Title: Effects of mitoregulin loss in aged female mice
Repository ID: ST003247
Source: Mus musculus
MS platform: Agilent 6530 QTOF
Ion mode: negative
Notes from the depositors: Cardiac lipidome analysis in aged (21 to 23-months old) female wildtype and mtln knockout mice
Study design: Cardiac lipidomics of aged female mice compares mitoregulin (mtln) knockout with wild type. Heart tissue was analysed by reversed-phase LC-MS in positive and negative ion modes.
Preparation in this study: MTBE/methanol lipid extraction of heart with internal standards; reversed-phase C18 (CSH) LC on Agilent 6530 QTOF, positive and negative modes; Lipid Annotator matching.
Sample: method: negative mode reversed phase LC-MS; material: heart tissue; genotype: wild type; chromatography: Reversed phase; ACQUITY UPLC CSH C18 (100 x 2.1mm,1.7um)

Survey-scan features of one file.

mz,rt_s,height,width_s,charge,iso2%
697.4,282,2.5e3,5,1,24
743.4,282,9.2e2,6,1,-
736.5,283,5.6e2,4,-,-
663.4,290,1.5e3,6,1,-
839.5,292,5.3e2,6,1,-
423.3,293,8.4e2,4,-,-
1059.5,296,1.7e3,6,1,21
412.3,303,1.5e4,6,1,4
887.5,303,5.8e2,5,-,-
443.2,304,3.2e5,6,1,13
888.5,304,6.0e2,5,1,-
489.3,305,4.1e3,6,1,18
479.2,305,3.2e3,7,1,-
982.7,305,2.5e3,6,1,-
481.2,305,1.5e3,7,1,15
1077.8,309,1.9e3,2,1,-
905.8,310,3.4e3,4,1,-
402.3,310,2.3e3,4,1,-
538.4,310,9.5e4,4,1,4
865.5,310,6.4e4,4,1,11
791.5,310,3.8e3,6,1,14
767.5,310,3.2e3,6,1,12
952.6,310,1.1e3,4,1,-
404.3,310,8.0e2,4,-,-
124.0,311,4.3e3,5,-,-
650.6,311,1.8e3,5,1,-
325.2,311,1.8e3,6,1,-
311.2,311,1.8e3,6,1,-
778.5,311,1.1e3,6,1,23
339.2,311,1.0e3,7,-,-
297.2,311,7.7e2,6,-,-
459.2,311,6.2e2,6,-,-
822.5,311,6.1e2,7,1,-
474.4,311,5.9e2,3,-,-
283.3,312,8.8e4,5,1,1
987.6,312,3.0e3,4,1,22
377.3,312,1.3e3,6,1,-
985.6,312,1.2e3,5,1,-
329.3,312,1.2e3,6,-,-
804.5,312,1.0e3,6,1,-
126.9,313,2.4e4,11,-,-
564.4,313,2.5e3,4,1,-
567.5,313,1.5e3,6,1,-
697.5,313,8.5e2,6,1,-
841.5,313,3.5e4,4,1,11
560.4,313,4.7e3,4,1,10
602.4,313,1.2e3,4,1,-
577.3,314,1.7e3,5,1,23
868.5,316,3.2e3,5,1,-
817.5,318,3.0e4,5,1,10
604.5,318,4.7e3,6,1,11
677.4,318,1.1e3,6,1,-
913.6,322,1.2e3,5,1,-
915.6,324,2.7e3,4,1,18
1043.5,324,8.9e2,4,1,-
580.3,325,6.3e2,4,-,-
866.6,327,5.4e2,7,-,-
793.5,327,2.0e3,7,1,-
691.4,329,4.8e3,5,1,8
574.4,329,6.5e2,6,-,-
867.5,330,8.7e2,8,1,-
843.5,330,7.6e2,7,1,-
517.3,331,1.8e4,5,1,19
819.5,331,9.6e2,6,1,-
769.5,333,6.9e3,6,1,11
1351.7,335,1.3e3,5,1,-
896.5,336,1.1e3,6,1,-
663.2,336,5.9e2,6,-,-
564.3,337,3.2e3,5,1,-
549.2,338,4.7e3,7,1,24
605.4,343,1.2e3,5,1,-
239.1,344,5.8e2,4,-,-
872.5,345,8.4e3,6,1,15
817.5,345,6.4e2,6,1,-
795.5,345,6.4e2,7,1,-
618.5,346,8.0e2,6,1,-
808.5,347,6.2e2,5,1,-
821.6,347,3.9e3,6,1,15
811.4,347,9.7e2,5,1,-
819.5,349,4.7e3,6,1,-
719.5,353,1.3e3,6,1,-
922.6,354,9.8e3,5,1,17
784.5,354,7.3e3,6,1,14
588.5,357,1.6e3,7,1,-
822.5,358,1.3e4,6,1,-
969.6,358,6.3e2,5,1,-
795.5,359,1.1e3,7,1,-
483.3,359,1.2e3,9,1,29
881.5,360,1.6e3,5,1,20
745.5,361,4.7e3,6,1,12
824.5,362,4.3e3,7,1,15
769.5,362,1.1e3,6,1,-
566.4,363,1.8e4,6,1,6
834.5,364,2.3e3,6,1,16
771.5,365,1.1e4,6,1,12
898.6,365,8.2e3,6,1,16
848.5,366,2.8e4,9,1,12
860.5,367,6.2e2,6,1,-
311.3,367,6.2e2,5,-,-
806.5,367,7.0e2,8,-,-
655.4,368,1.7e3,6,1,-
643.3,368,6.5e2,6,-,-
924.6,369,2.2e3,5,1,20
908.6,369,1.4e3,5,1,-
1335.7,369,5.6e2,5,1,-
734.5,369,1.7e3,6,1,-
798.5,369,1.1e3,6,1,-
857.5,371,2.4e3,6,1,16
793.5,373,3.4e3,5,1,19
874.6,374,3.2e5,6,1,12
768.5,374,2.5e3,6,1,20
790.5,374,8.5e2,6,1,-
760.5,376,2.6e4,6,1,11
810.5,376,4.7e3,5,1,14
883.5,376,2.2e3,6,1,18
942.5,376,6.4e2,10,1,-
833.5,377,1.1e3,6,-,-
821.5,377,6.7e2,6,-,-
797.5,377,6.2e2,5,-,-
774.5,378,1.5e3,8,1,-
733.5,379,2.3e3,7,1,11
719.5,379,5.5e2,7,-,-
839.4,380,5.2e3,6,1,28
347.2,380,1.0e3,7,1,-
301.2,381,1.6e3,6,1,-
836.5,382,1.9e4,5,1,12
1104.8,382,5.4e2,6,1,-
859.5,383,1.9e3,6,1,-
808.5,383,9.2e2,9,1,-
832.5,383,7.9e2,6,-,-
800.5,384,5.8e3,13,1,12
525.5,384,5.6e2,6,-,-
769.5,385,2.1e3,6,1,20
786.5,386,1.9e5,6,1,9
1574.0,386,2.1e3,5,1,-
834.6,386,1.4e3,11,1,-
1592.1,386,7.7e2,5,1,-
850.6,387,3.1e4,6,1,11
824.5,387,7.6e3,8,1,-
900.6,387,2.6e3,7,1,20
602.5,387,1.3e3,6,1,-
795.5,387,7.9e2,6,1,-
736.5,389,1.2e3,6,1,-
970.7,389,8.3e2,6,1,-
583.3,389,5.4e2,11,-,-
876.6,390,5.3e3,6,1,18
862.6,391,5.6e3,7,1,14
745.5,392,3.6e4,6,1,9
718.5,392,1.7e3,6,1,-
858.6,394,3.3e3,6,1,-
748.5,394,2.4e3,6,-,-
826.6,395,4.9e4,6,1,10
623.2,396,8.8e2,6,1,-
712.5,397,5.7e2,6,-,-
491.4,398,1.2e3,26,1,-
812.5,399,6.8e3,7,1,15
860.6,399,1.4e3,9,1,-
762.5,400,9.0e3,7,1,11
736.5,400,1.8e3,7,1,-
773.5,401,3.7e3,6,-,-
838.6,401,1.2e3,6,1,-
820.5,401,9.9e2,5,1,-
866.6,401,7.2e2,4,-,-
747.6,402,5.2e4,4,1,8
788.5,403,1.2e4,4,1,-
774.5,403,7.6e3,6,1,14
918.5,403,6.8e2,14,-,-
740.5,403,3.0e4,5,1,8
1553.1,403,2.7e3,6,1,-
849.6,403,1.1e3,6,-,-
1189.8,405,5.9e2,10,1,-
694.5,405,5.6e2,6,-,-
850.6,406,1.2e6,8,1,15
1656.1,406,8.5e4,6,1,-
915.6,407,1.1e3,6,1,-
1576.1,409,1.5e3,6,1,-
783.6,409,1.5e3,3,-,-
782.6,411,3.6e3,4,1,-
1682.1,411,3.1e3,6,1,-
909.5,411,5.3e3,9,1,18
954.7,411,3.2e3,5,1,24
1191.8,411,1.1e3,5,1,-
770.5,412,6.0e5,4,1,11
876.6,412,1.1e5,6,1,10
738.5,412,1.1e4,4,1,-
716.5,412,7.2e2,4,-,-
744.5,413,2.8e4,4,1,25
788.5,413,8.1e3,4,1,-
786.5,413,7.0e3,4,1,-
812.5,413,3.3e3,4,1,-
720.5,413,3.3e3,4,1,12
800.5,413,2.4e3,5,-,-
750.5,413,2.4e3,8,1,24
778.5,413,1.5e3,6,1,-
742.6,413,1.1e3,6,-,-
950.6,413,1.0e3,5,1,-
867.5,413,8.3e2,6,1,-
559.5,413,8.0e2,4,1,-
124.0,413,6.9e2,3,-,-
712.5,413,6.7e2,4,-,-
